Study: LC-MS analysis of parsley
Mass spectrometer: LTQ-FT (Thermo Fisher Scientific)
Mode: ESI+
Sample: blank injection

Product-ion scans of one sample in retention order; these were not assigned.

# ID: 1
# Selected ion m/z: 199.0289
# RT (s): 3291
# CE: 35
mz,intensity
67.052,5
68.895,15
79.026,7
81.028,12
83.020,23
84.014,4
86.019,6
93.037,8
95.003,13
97.071,26
97.976,5
100.078,9
106.933,14
111.074,12
114.080,10
121.043,14
125.056,6
128.110,7
138.983,4
157.989,100
180.204,5
181.068,6

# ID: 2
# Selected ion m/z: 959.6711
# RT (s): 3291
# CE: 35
mz,intensity
883.636,77
937.172,100
938.736,20
940.717,38
941.813,39

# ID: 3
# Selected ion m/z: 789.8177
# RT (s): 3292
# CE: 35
mz,intensity
303.172,10
436.960,16
691.556,55
709.608,16
711.574,47
715.614,53
733.652,36
743.161,42
744.109,8
745.455,39
747.774,100
751.198,90
753.957,14
771.127,17
780.193,83

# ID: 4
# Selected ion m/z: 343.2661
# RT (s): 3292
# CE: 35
mz,intensity
133.013,1
268.809,2
273.018,1
297.212,1
299.263,1
302.333,1
307.207,4
325.312,100
326.348,2
327.276,2

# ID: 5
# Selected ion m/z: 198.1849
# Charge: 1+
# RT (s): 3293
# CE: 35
mz,intensity
67.046,18
68.995,49
72.078,21
78.938,21
81.019,50
83.051,100
85.968,26
93.038,37
94.926,47
96.925,95
100.054,27
106.989,72
109.001,15
111.071,42
114.094,35
121.078,58
125.093,15
128.157,24
156.154,17
156.993,50
162.966,16
180.197,46

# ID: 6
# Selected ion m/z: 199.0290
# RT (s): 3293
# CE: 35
mz,intensity
66.928,4
69.053,7
72.069,4
78.991,4
81.037,9
82.957,19
86.029,3
93.042,9
95.076,8
97.032,17
99.910,8
107.045,11
109.135,3
111.040,12
114.108,7
121.045,12
125.025,3
135.104,4
157.906,100
163.184,3
180.124,3
181.119,8

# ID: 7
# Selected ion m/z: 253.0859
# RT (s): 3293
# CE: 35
mz,intensity
85.008,12
88.918,10
95.078,7
105.897,12
117.895,7
129.039,7
147.164,16
151.080,45
175.033,17
195.179,17
197.134,10
209.193,12
211.116,10
212.030,39
217.060,21
225.279,53
229.919,7
231.908,12
235.210,100
238.214,27
239.142,11
241.243,9

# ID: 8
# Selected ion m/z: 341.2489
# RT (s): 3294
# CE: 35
mz,intensity
109.107,3
121.024,3
135.022,3
146.973,3
149.048,2
242.172,2
247.206,7
255.144,2
269.189,2
270.899,3
283.295,3
294.235,2
295.217,2
296.750,3
298.181,3
299.211,2
300.058,7
305.166,8
312.382,9
323.376,100
332.072,2
341.246,3

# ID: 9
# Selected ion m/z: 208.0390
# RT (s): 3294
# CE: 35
mz,intensity
88.890,6
90.019,1
123.164,1
133.073,4
134.051,1
137.981,6
146.175,4
150.977,9
152.068,12
161.201,1
163.977,2
164.877,1
166.995,100
184.964,31
186.994,1
190.063,11

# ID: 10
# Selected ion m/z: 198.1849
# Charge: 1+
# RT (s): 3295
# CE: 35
mz,intensity
66.952,14
68.958,49
71.090,13
72.099,17
79.063,22
81.037,45
83.057,90
86.064,19
93.019,41
95.088,46
96.988,100
99.909,29
107.065,50
108.968,15
111.009,42
114.151,34
120.942,54
125.009,16
135.144,15
157.031,36
163.117,16
180.158,43

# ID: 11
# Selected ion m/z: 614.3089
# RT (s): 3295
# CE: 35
mz,intensity
227.233,22
327.390,10
391.424,20
412.977,12
464.514,59
473.205,25
475.129,17
497.699,18
500.363,12
514.901,23
524.625,19
525.430,15
560.602,13
568.221,26
569.623,10
570.673,71
572.344,9
594.066,12
595.359,83
596.142,100
596.913,83
601.070,9

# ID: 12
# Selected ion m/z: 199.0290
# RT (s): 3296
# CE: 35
mz,intensity
67.024,3
69.032,10
72.105,5
78.991,4
81.030,13
82.987,16
85.995,5
93.067,7
95.090,10
97.130,18
99.941,8
107.079,11
111.055,10
114.056,5
121.103,10
124.983,5
128.104,6
135.125,4
156.057,3
157.961,100
163.138,4
181.064,5

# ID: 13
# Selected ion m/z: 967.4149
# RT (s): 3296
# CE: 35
mz,intensity
301.129,13
522.479,13
827.377,11
874.658,5
904.494,8
909.584,7
910.287,10
921.137,16
923.060,18
930.336,22
931.647,17
947.436,15
949.258,100
952.351,7
955.665,20

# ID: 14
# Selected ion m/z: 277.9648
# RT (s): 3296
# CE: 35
mz,intensity
151.171,8
158.917,4
161.188,4
163.200,4
189.030,7
193.011,10
200.149,4
201.182,4
218.960,7
220.948,5
231.176,14
233.247,5
235.187,100
237.035,57
240.921,5
243.119,6
248.723,15
249.858,6
250.874,5
254.888,4
259.152,36
260.175,22

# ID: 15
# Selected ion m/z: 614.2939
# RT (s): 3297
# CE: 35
mz,intensity
357.030,8
416.850,23
426.336,13
459.540,7
473.748,8
476.778,36
509.975,12
516.233,8
526.136,10
553.471,13
555.675,12
568.088,24
568.861,15
571.525,24
572.280,38
573.067,25
577.998,11
587.556,12
595.117,9
596.033,100
596.822,18
597.517,11

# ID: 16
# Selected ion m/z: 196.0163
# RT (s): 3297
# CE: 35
mz,intensity
124.026,2
133.017,2
135.007,1
136.075,2
137.104,3
138.026,69
139.068,15
151.011,4
152.030,4
154.931,100
161.140,1
163.115,2
177.175,8
178.046,8
184.200,10

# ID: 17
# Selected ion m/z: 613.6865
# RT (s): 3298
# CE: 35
mz,intensity
285.100,18
309.665,31
358.144,7
381.004,6
415.067,10
437.049,5
459.879,16
463.798,8
489.206,15
508.302,18
510.909,33
552.681,10
567.010,66
567.810,47
574.640,16
576.982,29
583.191,24
585.870,9
595.185,100
596.188,81
597.610,9
602.347,25

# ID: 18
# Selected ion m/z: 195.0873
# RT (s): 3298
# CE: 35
mz,intensity
89.091,8
96.991,1
99.121,1
107.031,2
110.128,3
119.009,2
122.067,2
123.995,1
131.109,1
133.079,8
135.070,4
137.987,100
139.056,2
149.128,3
151.116,7
152.041,3
153.006,2
153.980,13
159.125,2
167.046,1
176.199,3
177.020,17

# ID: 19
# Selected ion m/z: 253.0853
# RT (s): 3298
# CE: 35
mz,intensity
102.998,7
106.982,7
119.143,11
123.167,13
130.082,9
151.003,62
152.173,7
167.218,7
174.978,10
181.139,14
182.201,12
190.881,7
195.092,23
197.144,29
208.052,8
209.126,13
212.246,7
225.200,17
232.262,21
235.122,100
237.258,10
238.184,7

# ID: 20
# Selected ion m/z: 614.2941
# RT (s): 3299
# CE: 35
mz,intensity
287.134,7
344.421,10
441.085,12
449.090,8
459.118,21
471.962,5
485.222,7
504.894,20
512.457,7
518.360,12
523.495,15
534.773,6
568.701,9
574.288,5
577.974,11
585.595,14
593.386,25
596.160,100
597.041,37
599.101,6
605.556,16
607.852,16

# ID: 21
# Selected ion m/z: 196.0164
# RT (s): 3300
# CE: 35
mz,intensity
89.031,2
95.070,2
110.139,2
110.961,3
111.972,1
124.117,2
133.058,7
134.064,4
135.124,5
138.052,100
139.069,11
149.176,3
150.066,2
153.132,5
154.901,91
159.098,2
160.854,2
163.081,3
167.180,2
172.943,2
177.144,6
177.991,10

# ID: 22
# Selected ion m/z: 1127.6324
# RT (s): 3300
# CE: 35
mz,intensity
1019.004,40
1065.555,58
1071.800,17
1083.450,86
1086.523,100
1099.702,22

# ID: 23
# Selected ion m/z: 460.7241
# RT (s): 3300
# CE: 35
mz,intensity
235.204,10
309.263,21
310.261,23
326.136,13
348.141,13
361.315,10
368.311,15
370.362,17
390.152,14
393.739,8
396.842,9
402.866,11
415.048,11
416.880,15
419.156,70
429.369,27
434.994,9
437.677,8
442.105,89
443.250,100
448.264,33
450.909,13

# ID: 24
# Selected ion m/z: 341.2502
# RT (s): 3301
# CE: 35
mz,intensity
121.080,4
135.058,5
146.972,2
161.095,3
173.099,2
189.089,2
208.945,2
211.268,1
247.234,6
254.027,2
267.297,2
281.764,1
283.076,3
295.033,2
295.952,2
296.937,2
299.687,4
305.154,3
311.691,2
323.274,100
324.058,2
324.787,1

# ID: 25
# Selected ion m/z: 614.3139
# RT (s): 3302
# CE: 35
mz,intensity
197.180,9
224.797,10
329.729,10
443.177,13
474.782,7
508.138,16
509.403,12
514.399,12
521.416,24
529.076,7
550.239,8
553.366,26
567.650,30
570.821,13
572.833,32
573.604,22
578.006,23
582.943,16
591.553,34
595.864,100
596.984,51
604.768,17

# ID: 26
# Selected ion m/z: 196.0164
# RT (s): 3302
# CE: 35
mz,intensity
89.088,4
95.072,2
109.975,3
111.114,3
116.943,1
121.148,2
133.043,3
134.172,3
135.104,1
136.143,1
138.016,63
138.872,9
149.072,3
151.106,4
151.894,8
154.972,100
168.112,1
172.923,2
177.110,8
178.056,9
180.045,3
181.068,1

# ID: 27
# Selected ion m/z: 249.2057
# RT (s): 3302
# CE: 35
mz,intensity
100.946,9
114.895,34
116.048,2
117.059,12
133.011,5
151.061,1
173.117,100
174.939,14
191.099,5
193.139,9
203.127,5
205.077,2
207.034,2
208.063,4
209.009,2
209.953,1
220.071,1
221.242,3
231.071,16

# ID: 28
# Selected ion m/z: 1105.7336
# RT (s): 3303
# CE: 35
mz,intensity
1027.260,53
1070.277,65
1087.346,95
1088.260,22
1098.398,100

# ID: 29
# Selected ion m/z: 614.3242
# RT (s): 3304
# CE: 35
mz,intensity
223.111,19
329.888,18
359.285,12
364.857,54
404.747,11
440.838,14
462.247,12
490.255,18
503.442,13
516.814,44
556.088,19
557.942,47
560.957,19
567.590,59
571.230,34
572.797,38
577.167,33
585.921,28
595.282,73
595.934,37
596.894,46
605.213,100

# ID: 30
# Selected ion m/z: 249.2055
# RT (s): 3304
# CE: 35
mz,intensity
100.969,8
114.903,25
116.917,11
133.163,1
163.086,1
172.922,100
174.942,9
188.925,1
190.973,3
193.145,4
203.163,4
205.020,2
207.114,4
207.992,3
221.113,3
231.072,14

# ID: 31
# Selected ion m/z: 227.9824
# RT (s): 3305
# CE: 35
mz,intensity
183.899,1
186.920,100
205.009,2
209.110,3

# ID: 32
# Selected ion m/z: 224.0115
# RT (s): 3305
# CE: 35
mz,intensity
105.110,2
122.881,1
138.152,2
149.852,2
153.081,8
161.143,2
164.888,2
167.154,1
178.148,1
180.040,3
181.145,1
182.988,100
187.080,2
195.086,2
200.238,2
200.888,10
205.195,4
206.138,2
207.137,16
208.146,8
209.098,2
209.936,3

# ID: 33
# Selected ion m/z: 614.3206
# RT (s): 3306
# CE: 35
mz,intensity
177.002,11
198.089,27
291.706,33
364.898,8
383.412,11
401.330,12
481.478,21
500.318,18
508.218,19
509.867,9
524.714,8
550.380,9
553.589,25
558.001,28
568.797,25
571.065,45
578.906,21
593.538,31
595.399,17
596.422,100
597.399,18
606.498,9

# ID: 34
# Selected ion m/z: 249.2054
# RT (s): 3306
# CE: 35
mz,intensity
100.940,10
104.942,2
114.930,34
117.039,10
134.925,1
149.012,1
161.019,2
165.132,1
171.892,3
173.031,100
189.125,2
192.117,2
193.045,4
203.146,4
204.816,3
207.124,4
207.990,8
208.947,2
221.183,1
222.054,1
228.835,1
231.113,11

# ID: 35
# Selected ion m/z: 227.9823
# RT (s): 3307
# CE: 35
mz,intensity
170.167,1
186.978,100
209.228,1
210.252,5
211.061,1

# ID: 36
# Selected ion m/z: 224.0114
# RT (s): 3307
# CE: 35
mz,intensity
108.973,1
123.111,1
152.078,4
153.056,5
163.126,1
165.019,2
167.114,1
177.981,2
180.063,1
182.946,100
187.024,1
196.152,2
200.903,5
205.048,5
206.019,2
207.171,15
208.050,7
208.990,1

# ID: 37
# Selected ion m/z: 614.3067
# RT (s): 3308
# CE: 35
mz,intensity
243.173,46
251.295,23
287.100,39
309.222,20
317.219,29
379.300,66
409.412,39
419.405,27
438.946,36
453.423,28
462.256,25
564.114,57
567.507,63
568.217,48
570.280,41
573.042,25
577.919,68
586.790,68
589.047,53
591.911,67
595.724,100
596.972,81

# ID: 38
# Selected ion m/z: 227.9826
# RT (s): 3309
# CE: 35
mz,intensity
94.918,1
154.062,1
170.039,1
171.032,3
183.893,2
186.904,100
191.063,2
197.035,2
199.996,1
210.105,2
211.145,2
212.086,1
214.881,2

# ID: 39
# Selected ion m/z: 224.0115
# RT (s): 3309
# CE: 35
mz,intensity
123.140,2
149.035,1
152.100,4
153.070,6
163.122,2
165.071,5
178.185,1
179.156,2
179.922,2
181.908,3
182.969,100
194.960,1
200.905,10
206.974,20
208.080,19
209.134,2

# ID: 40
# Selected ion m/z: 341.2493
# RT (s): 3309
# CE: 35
mz,intensity
106.888,2
121.091,4
134.912,3
146.902,3
169.056,3
174.866,2
187.131,2
207.122,2
209.040,2
215.273,2
245.205,2
246.994,3
254.987,2
283.180,2
294.921,3
297.136,2
299.695,9
304.680,2
313.378,6
323.240,100
324.102,3
325.211,3

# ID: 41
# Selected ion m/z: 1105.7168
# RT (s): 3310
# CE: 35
mz,intensity
1047.068,100
1064.999,28
1070.368,49
1086.382,21
1087.131,12

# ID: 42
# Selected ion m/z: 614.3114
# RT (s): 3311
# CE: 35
mz,intensity
220.956,17
360.252,10
374.171,18
403.938,45
451.714,42
469.744,15
514.295,15
516.576,18
556.811,12
569.076,23
570.735,21
572.665,50
573.992,10
575.913,14
578.857,18
585.629,14
587.716,15
589.819,37
596.205,100
597.136,9
602.230,41
605.236,98

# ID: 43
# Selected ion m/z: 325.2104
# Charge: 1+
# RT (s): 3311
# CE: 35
mz,intensity
212.082,3
213.104,1
247.223,2
268.197,75
269.303,100
279.277,1
283.953,1
289.146,1
307.214,9
309.293,1

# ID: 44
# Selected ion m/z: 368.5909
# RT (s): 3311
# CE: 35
mz,intensity
116.053,4
181.059,4
225.257,12
234.191,5
253.051,3
255.041,5
294.113,5
308.120,13
311.158,16
313.090,8
322.379,9
325.035,3
327.052,75
328.057,18
332.237,5
333.360,11
337.200,4
342.936,5
345.156,14
346.337,5
350.373,100
351.187,51

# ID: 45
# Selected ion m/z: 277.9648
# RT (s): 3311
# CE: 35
mz,intensity
123.114,8
133.080,4
147.913,8
149.071,8
157.800,4
165.190,7
172.018,4
174.821,5
179.118,4
180.071,4
189.187,11
190.124,4
190.927,5
231.149,18
231.860,13
234.070,13
235.188,100
236.142,15
237.032,59
250.204,6
254.785,9
260.160,25

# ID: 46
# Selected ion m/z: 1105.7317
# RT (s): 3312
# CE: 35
mz,intensity
1050.640,37
1070.637,100
1088.138,93

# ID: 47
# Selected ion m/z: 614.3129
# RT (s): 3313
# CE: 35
mz,intensity
265.182,15
289.277,9
311.365,12
403.894,6
411.781,19
422.342,9
447.439,8
495.169,16
497.357,7
509.129,20
531.851,35
551.538,6
560.667,17
568.268,26
569.622,10
571.220,15
572.766,100
579.010,29
589.094,11
590.385,9
596.024,85
596.949,17

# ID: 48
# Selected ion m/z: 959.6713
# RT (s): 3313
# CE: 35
mz,intensity
825.044,28
844.007,16
856.947,67
860.596,13
896.051,29
911.456,18
917.520,16
921.596,71
929.248,45
932.645,44
941.745,37
943.969,100
945.292,20
952.299,49

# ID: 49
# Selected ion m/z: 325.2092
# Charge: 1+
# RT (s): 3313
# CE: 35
mz,intensity
212.040,4
213.075,3
268.188,81
269.163,100
283.871,2
307.137,10
309.372,1

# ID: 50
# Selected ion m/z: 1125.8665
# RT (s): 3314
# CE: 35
mz,intensity
434.229,100
621.477,36
916.566,42
985.476,80
992.409,41
994.136,84
1064.024,27
1066.896,34
1075.014,73
1088.428,67
1089.761,26
1100.490,53
1106.478,74
1108.251,67

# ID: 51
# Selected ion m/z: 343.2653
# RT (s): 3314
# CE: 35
mz,intensity
122.852,1
137.044,3
145.920,1
174.924,1
187.986,1
212.898,1
229.108,1
283.311,2
287.251,1
296.804,2
302.148,6
322.839,1
325.318,100
327.071,1

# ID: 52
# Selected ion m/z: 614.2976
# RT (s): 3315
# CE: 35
mz,intensity
226.062,19
226.946,26
375.339,39
425.727,28
458.442,35
464.390,49
465.091,18
509.680,27
567.637,73
568.455,35
570.227,61
571.378,72
572.936,61
578.725,16
585.428,25
586.064,96
590.832,16
593.482,33
595.518,100
596.280,46
597.330,79
603.914,67

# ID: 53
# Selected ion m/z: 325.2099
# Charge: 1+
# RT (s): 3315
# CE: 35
mz,intensity
212.168,4
213.160,4
268.139,89
269.246,100
307.252,8

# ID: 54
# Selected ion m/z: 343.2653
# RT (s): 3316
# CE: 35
mz,intensity
109.106,2
135.029,1
137.007,1
193.044,1
301.339,2
302.134,4
307.237,7
325.359,100
334.353,2

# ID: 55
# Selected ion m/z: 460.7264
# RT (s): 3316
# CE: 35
mz,intensity
249.266,7
269.055,5
309.773,18
340.681,6
348.205,8
353.374,6
361.098,6
373.871,16
386.114,17
389.179,12
395.929,5
403.854,5
414.304,32
415.099,8
419.131,100
420.059,9
425.211,10
436.853,9
437.854,9
439.944,12
442.340,51
443.179,47

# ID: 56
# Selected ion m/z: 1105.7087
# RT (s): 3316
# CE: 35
mz,intensity
1027.302,32
1061.679,19
1063.624,100
1064.826,73
1090.519,60

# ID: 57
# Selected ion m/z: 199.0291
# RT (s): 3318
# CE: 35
mz,intensity
66.892,4
68.947,14
72.044,5
78.998,7
81.049,14
82.987,27
86.039,4
92.995,14
95.088,12
97.075,28
100.091,8
106.999,19
109.055,5
111.026,11
113.970,11
121.109,15
125.105,7
128.117,8
158.015,100
163.075,6
180.099,4
181.158,8

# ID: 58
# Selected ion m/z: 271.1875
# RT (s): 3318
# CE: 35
mz,intensity
93.064,3
95.065,5
121.078,5
143.100,9
145.093,3
147.030,16
157.003,5
164.919,10
171.003,5
173.124,6
177.014,3
183.055,4
187.051,3
209.021,5
211.170,8
225.200,9
229.025,12
230.134,14
235.069,11
243.211,6
250.154,3
253.270,100

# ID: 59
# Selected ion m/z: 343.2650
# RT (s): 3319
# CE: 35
mz,intensity
123.058,1
174.896,1
243.136,2
249.164,2
271.271,1
297.358,2
307.382,3
325.320,100

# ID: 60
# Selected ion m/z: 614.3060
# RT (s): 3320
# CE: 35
mz,intensity
324.191,32
330.161,23
371.435,35
390.240,63
417.207,25
445.490,21
462.176,38
485.308,19
512.384,15
539.844,33
551.126,17
553.458,21
567.753,50
569.845,26
571.380,14
572.756,37
577.277,18
578.127,55
591.424,23
595.692,100
596.445,47
597.309,67

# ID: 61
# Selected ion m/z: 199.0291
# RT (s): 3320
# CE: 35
mz,intensity
67.050,3
69.003,11
72.046,3
79.030,5
81.072,11
83.066,18
86.061,5
93.017,9
95.009,10
97.002,20
100.078,4
107.078,9
110.028,3
111.099,9
114.098,8
121.095,11
128.090,5
135.107,3
157.904,100
163.179,4
180.174,5
181.087,6

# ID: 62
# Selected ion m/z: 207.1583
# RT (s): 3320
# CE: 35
mz,intensity
89.027,21
93.050,2
107.033,1
119.063,2
121.023,2
123.091,2
133.081,50
135.134,1
137.124,3
145.056,31
146.958,1
149.089,1
151.052,100
160.964,3
163.204,1
165.061,4
166.024,16
179.052,4
183.996,1
189.104,14
191.110,3
192.951,1

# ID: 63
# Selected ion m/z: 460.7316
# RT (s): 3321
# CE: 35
mz,intensity
133.170,10
179.145,9
297.276,8
310.299,13
330.172,9
354.305,6
372.282,6
385.869,11
396.165,8
398.246,6
403.377,9
414.457,23
415.397,29
419.334,72
423.730,20
424.828,17
427.198,7
433.324,6
442.305,97
443.151,100
446.898,26
451.799,15
